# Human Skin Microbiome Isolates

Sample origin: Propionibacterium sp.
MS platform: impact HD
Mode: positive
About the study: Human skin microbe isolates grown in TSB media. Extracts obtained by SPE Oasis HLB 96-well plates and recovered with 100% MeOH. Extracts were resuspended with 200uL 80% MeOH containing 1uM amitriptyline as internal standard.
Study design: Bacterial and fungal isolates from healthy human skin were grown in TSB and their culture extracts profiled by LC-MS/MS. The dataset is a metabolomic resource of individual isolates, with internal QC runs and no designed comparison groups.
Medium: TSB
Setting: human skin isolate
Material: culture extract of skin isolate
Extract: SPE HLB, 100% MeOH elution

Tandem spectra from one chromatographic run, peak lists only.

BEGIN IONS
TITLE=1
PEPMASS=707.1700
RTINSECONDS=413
707.169 100
705.518 2
705.420 2
705.377 3
704.541 2
663.446 2
607.386 4
551.340 4
495.264 2
437.188 3
359.021 2
355.059 3
311.282 2
299.046 2
223.046 2
214.949 2
184.867 3
END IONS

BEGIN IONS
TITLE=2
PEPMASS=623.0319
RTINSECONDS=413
623.031 85
558.016 37
541.004 10
540.004 100
477.985 37
475.990 24
457.978 7
455.982 24
415.966 12
413.970 16
411.972 4
395.957 4
393.963 24
391.961 4
373.954 5
353.947 6
351.952 14
333.939 5
331.943 14
329.948 4
311.935 5
309.939 4
291.925 5
290.915 6
289.931 11
287.935 5
269.924 5
247.917 4
245.920 4
125.965 5
END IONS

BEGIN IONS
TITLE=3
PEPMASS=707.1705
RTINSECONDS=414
707.170 100
705.478 2
705.380 2
663.452 2
608.394 1
607.391 2
552.335 1
551.328 2
495.264 2
431.082 2
361.017 1
357.057 3
356.062 2
355.059 2
301.044 2
299.047 2
223.044 4
158.942 1
END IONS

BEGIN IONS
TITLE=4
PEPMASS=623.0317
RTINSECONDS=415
623.031 77
558.014 31
541.005 11
540.003 100
477.985 37
475.989 22
457.980 7
455.982 24
415.965 15
413.970 17
395.960 4
393.965 23
391.969 4
373.956 5
371.960 3
353.946 7
351.950 12
349.954 4
333.938 3
331.944 13
291.926 4
290.915 6
289.930 7
287.934 4
269.924 4
125.964 4
END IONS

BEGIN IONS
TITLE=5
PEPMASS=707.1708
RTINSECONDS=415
707.171 100
705.524 2
705.494 1
705.371 2
663.460 3
607.390 3
551.326 2
495.259 2
439.191 1
361.018 2
357.055 3
356.051 1
355.069 2
311.284 2
301.047 1
299.047 2
286.990 2
281.040 1
224.047 1
223.045 1
END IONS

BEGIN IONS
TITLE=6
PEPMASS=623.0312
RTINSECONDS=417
623.031 83
558.014 32
541.007 9
540.004 100
478.987 4
477.986 41
475.990 25
457.980 7
455.982 21
416.954 4
415.967 15
413.970 15
395.958 4
393.964 27
373.959 5
353.943 5
352.934 4
351.951 12
333.938 5
331.943 12
329.947 6
309.939 4
290.916 5
289.931 7
287.934 6
269.924 5
248.963 4
125.964 6
END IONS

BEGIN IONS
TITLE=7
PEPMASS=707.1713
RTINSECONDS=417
707.171 100
705.507 3
705.417 3
705.373 3
704.516 3
663.469 5
608.389 3
607.399 11
552.337 4
551.327 6
495.260 6
361.013 3
359.018 2
300.050 2
299.052 3
226.931 2
223.043 3
184.867 2
END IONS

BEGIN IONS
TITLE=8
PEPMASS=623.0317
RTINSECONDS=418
623.032 87
558.012 35
541.005 10
540.004 100
478.983 5
477.986 37
475.989 25
457.977 8
455.984 23
415.965 15
413.969 18
411.976 4
395.959 5
393.964 26
391.970 4
373.957 4
371.963 5
353.946 6
351.950 10
333.939 5
331.944 16
329.949 4
311.934 6
291.926 5
290.918 4
289.929 8
287.936 4
269.921 4
125.964 5
END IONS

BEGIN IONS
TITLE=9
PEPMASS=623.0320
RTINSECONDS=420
623.032 80
558.015 30
541.004 9
540.004 100
494.004 3
478.988 3
477.985 38
475.990 20
457.980 7
455.983 22
415.966 14
413.969 14
395.958 4
393.962 24
373.957 6
353.948 4
352.937 5
351.952 11
333.939 3
331.944 14
329.947 5
311.935 4
309.941 5
291.924 4
290.915 4
289.929 8
287.937 5
274.917 3
269.922 5
267.929 4
247.918 3
245.922 3
204.953 3
END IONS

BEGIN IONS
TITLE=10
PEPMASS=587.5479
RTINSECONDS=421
587.547 100
585.541 2
585.432 4
584.810 2
558.013 3
520.269 2
519.260 5
437.188 2
295.142 2
252.869 3
209.062 2
184.867 3
178.884 2
90.945 2
END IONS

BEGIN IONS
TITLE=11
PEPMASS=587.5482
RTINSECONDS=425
587.547 100
585.435 2
558.016 1
519.258 4
437.182 1
310.298 1
201.031 1
193.066 1
184.866 2
181.062 2
END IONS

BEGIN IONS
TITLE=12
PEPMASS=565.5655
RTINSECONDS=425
565.568 3
563.375 6
562.360 3
507.242 3
328.330 4
327.325 16
312.310 7
311.304 30
310.298 100
309.315 13
299.294 11
298.336 3
284.280 6
283.269 15
282.266 91
281.282 16
184.867 3
END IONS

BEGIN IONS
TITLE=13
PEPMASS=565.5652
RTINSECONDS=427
565.571 3
563.392 4
563.315 5
562.366 3
328.331 8
327.326 15
312.307 5
311.300 25
310.300 89
309.314 16
300.299 5
299.291 12
298.336 3
284.279 9
283.268 19
282.267 100
281.282 21
267.249 6
253.125 3
209.058 4
181.065 3
END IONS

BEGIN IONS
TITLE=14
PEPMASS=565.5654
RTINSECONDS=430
565.565 3
563.378 6
563.307 3
563.246 2
562.538 2
423.162 2
328.336 3
327.326 12
312.304 4
311.302 28
310.298 91
309.312 15
300.294 4
299.293 15
284.279 11
283.268 19
282.266 100
281.282 20
184.866 5
181.062 2
181.027 2
163.051 2
158.940 3
123.012 3
END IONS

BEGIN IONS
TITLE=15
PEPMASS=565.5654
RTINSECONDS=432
565.559 4
563.402 2
563.308 2
563.271 2
328.327 5
327.325 14
312.310 4
311.304 24
310.298 100
309.313 11
309.119 2
300.300 3
299.291 8
284.273 4
283.269 26
282.266 94
281.280 11
123.014 3
END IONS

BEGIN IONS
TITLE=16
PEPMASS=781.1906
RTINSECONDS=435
781.190 100
779.508 2
777.564 3
587.557 2
361.015 2
359.056 2
359.016 2
357.061 3
356.064 2
355.062 6
301.045 2
300.046 2
299.052 4
284.994 2
284.800 2
277.140 2
200.932 2
118.094 2
116.115 7
110.975 2
105.041 2
END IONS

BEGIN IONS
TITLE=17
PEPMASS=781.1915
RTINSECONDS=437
781.191 100
779.537 2
779.472 2
779.309 2
777.566 4
371.092 2
361.020 2
360.021 2
359.017 2
357.060 5
356.063 4
355.060 3
301.050 2
299.048 3
282.039 2
243.931 2
226.934 3
225.050 2
223.044 2
116.116 5
73.011 2
END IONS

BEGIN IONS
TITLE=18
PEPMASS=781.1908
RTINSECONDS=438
781.191 100
779.531 4
495.255 6
355.058 7
118.094 5
116.114 14
105.041 5
END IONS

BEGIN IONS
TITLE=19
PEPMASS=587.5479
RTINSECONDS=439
587.548 100
585.472 1
558.013 1
529.458 1
520.262 1
519.259 2
172.960 1
END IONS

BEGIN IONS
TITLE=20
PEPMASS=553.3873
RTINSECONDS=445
553.384 5
551.629 54
551.362 4
550.626 100
314.175 4
313.168 14
298.336 2
295.135 2
237.090 2
181.061 2
END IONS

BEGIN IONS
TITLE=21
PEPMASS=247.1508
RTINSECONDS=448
165.089 8
149.064 2
148.062 26
125.062 6
124.059 100
120.051 2
107.030 12
83.028 5
END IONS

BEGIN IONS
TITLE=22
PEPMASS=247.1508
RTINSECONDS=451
165.090 11
154.050 2
149.065 2
148.062 24
125.060 5
124.059 100
107.031 16
83.027 4
END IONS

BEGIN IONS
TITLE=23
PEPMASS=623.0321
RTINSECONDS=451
623.033 89
621.416 8
620.402 4
558.016 35
541.010 10
540.004 100
495.991 4
494.002 4
478.979 5
477.985 34
475.988 22
457.977 5
456.982 5
455.985 21
416.956 4
415.967 14
413.968 17
395.959 4
393.964 22
391.970 4
373.954 4
353.949 4
352.933 4
351.951 10
349.952 5
331.941 19
329.940 6
311.936 5
309.938 4
291.924 4
290.921 4
289.930 8
269.921 6
245.923 4
125.963 6
END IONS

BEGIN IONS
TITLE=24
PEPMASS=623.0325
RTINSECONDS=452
623.029 77
621.422 6
620.409 5
602.017 5
558.013 31
541.008 12
540.004 100
478.978 7
477.984 38
475.991 24
457.978 7
455.985 19
415.966 9
414.954 6
413.971 15
395.959 7
393.963 27
373.953 5
353.948 7
351.949 11
333.944 6
331.942 19
311.932 5
309.939 4
292.912 5
291.925 7
290.913 4
289.932 5
287.936 5
274.914 4
269.923 4
267.931 4
247.916 8
245.921 4
204.955 4
125.963 8
END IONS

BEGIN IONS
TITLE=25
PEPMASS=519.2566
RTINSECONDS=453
519.256 100
517.372 14
315.173 3
185.871 3
184.867 7
181.063 4
END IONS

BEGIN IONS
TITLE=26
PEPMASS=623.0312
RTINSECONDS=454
623.031 90
621.425 4
620.418 4
558.015 24
541.009 11
540.004 100
477.984 47
475.990 21
457.978 7
455.981 25
415.966 9
413.970 18
393.961 25
391.967 5
373.955 7
353.942 7
351.950 7
349.958 4
333.933 5
331.943 16
329.947 5
311.933 4
289.930 7
287.937 5
269.918 6
268.971 4
267.927 6
248.962 4
209.057 5
158.940 7
125.964 4
END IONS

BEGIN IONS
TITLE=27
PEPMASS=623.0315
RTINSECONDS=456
623.029 72
621.418 9
620.437 6
620.334 4
558.015 31
541.003 10
540.003 100
493.997 5
477.982 33
475.991 24
457.975 11
455.984 19
416.954 7
415.963 9
414.957 8
413.971 16
395.964 8
394.959 5
393.959 24
373.957 6
351.948 11
349.950 4
331.942 9
329.950 6
311.935 5
291.924 8
290.912 4
289.929 8
287.935 4
274.926 5
269.924 6
247.916 4
204.955 4
200.931 4
125.963 7
90.945 5
END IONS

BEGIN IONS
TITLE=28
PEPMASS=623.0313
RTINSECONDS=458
623.033 88
621.412 7
620.456 5
602.012 4
558.014 40
541.006 16
540.004 100
494.000 4
478.979 7
477.987 25
475.991 17
457.976 12
455.985 21
415.966 17
414.966 4
413.967 18
393.965 27
373.954 5
353.943 7
351.952 14
332.924 4
331.945 14
329.949 9
311.281 6
309.938 4
290.916 8
289.928 6
287.939 8
269.930 6
247.920 4
245.923 4
226.934 5
204.954 7
184.869 4
158.943 7
125.963 7
END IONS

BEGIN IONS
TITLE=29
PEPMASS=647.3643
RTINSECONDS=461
647.364 100
645.550 5
645.491 4
645.340 5
585.525 4
441.278 9
323.131 3
304.965 3
226.933 8
200.934 3
184.867 4
175.011 3
158.940 4
END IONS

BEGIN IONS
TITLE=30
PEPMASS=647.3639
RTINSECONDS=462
647.366 100
645.565 3
645.492 3
645.433 4
645.364 2
585.532 3
441.284 4
347.172 5
255.103 3
255.006 2
251.073 3
226.937 6
200.931 4
195.079 2
172.956 3
158.939 5
140.043 2
90.943 3
END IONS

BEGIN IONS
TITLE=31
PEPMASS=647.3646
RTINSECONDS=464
647.363 100
645.540 2
645.482 1
645.408 1
645.326 1
644.570 1
644.529 1
585.510 1
441.288 1
439.206 1
235.034 1
226.935 2
200.931 1
197.097 1
172.960 2
158.941 2
END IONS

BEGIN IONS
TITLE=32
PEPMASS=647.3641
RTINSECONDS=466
647.365 100
645.503 2
645.352 1
644.560 1
511.414 1
441.285 1
407.176 1
240.948 1
226.932 2
200.930 1
172.957 1
158.943 1
END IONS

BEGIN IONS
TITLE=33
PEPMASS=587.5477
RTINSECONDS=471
587.547 100
585.512 4
585.445 7
585.405 4
521.254 2
520.264 9
519.260 23
497.272 3
474.306 5
438.199 2
437.197 2
418.249 2
383.193 2
316.186 2
226.938 2
184.868 2
172.957 2
158.942 5
90.944 3
END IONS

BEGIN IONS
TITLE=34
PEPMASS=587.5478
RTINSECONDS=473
587.547 100
585.528 5
585.444 12
585.396 3
585.339 3
530.368 2
521.270 3
520.258 14
519.258 37
475.306 3
474.311 4
437.196 5
240.950 3
200.932 4
158.939 3
132.960 3
END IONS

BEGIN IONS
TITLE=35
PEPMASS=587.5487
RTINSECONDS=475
587.546 100
585.522 5
585.448 9
584.455 2
530.376 2
521.259 2
520.260 15
519.259 31
497.278 2
474.308 3
315.177 3
267.106 3
226.933 2
209.931 2
197.058 2
184.866 3
175.010 2
158.937 3
123.015 2
END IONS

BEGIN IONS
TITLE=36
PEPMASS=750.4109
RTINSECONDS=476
748.523 2
713.386 4
712.384 23
711.381 63
710.383 47
709.383 100
693.357 2
685.438 5
240.951 2
226.934 5
172.958 3
88.080 5
END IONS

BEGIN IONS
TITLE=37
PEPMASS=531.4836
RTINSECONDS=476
531.484 100
529.455 6
529.422 3
529.275 4
261.060 2
226.932 5
184.869 3
158.940 11
123.011 3
104.962 2
END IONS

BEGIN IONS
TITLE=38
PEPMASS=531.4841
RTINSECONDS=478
531.483 100
529.459 9
529.398 4
529.274 7
226.935 5
221.092 3
172.954 4
158.940 9
102.982 3
90.945 14
END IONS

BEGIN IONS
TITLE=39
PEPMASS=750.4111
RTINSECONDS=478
750.409 2
713.411 2
712.381 23
711.383 59
710.384 57
709.383 100
695.351 2
693.358 3
685.443 6
226.934 4
90.944 3
88.081 3
END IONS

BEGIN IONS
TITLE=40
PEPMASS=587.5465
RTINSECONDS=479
587.548 100
585.528 8
585.450 26
585.322 4
521.263 4
520.257 11
519.261 34
497.287 2
368.946 3
176.990 4
104.962 3
90.943 3
END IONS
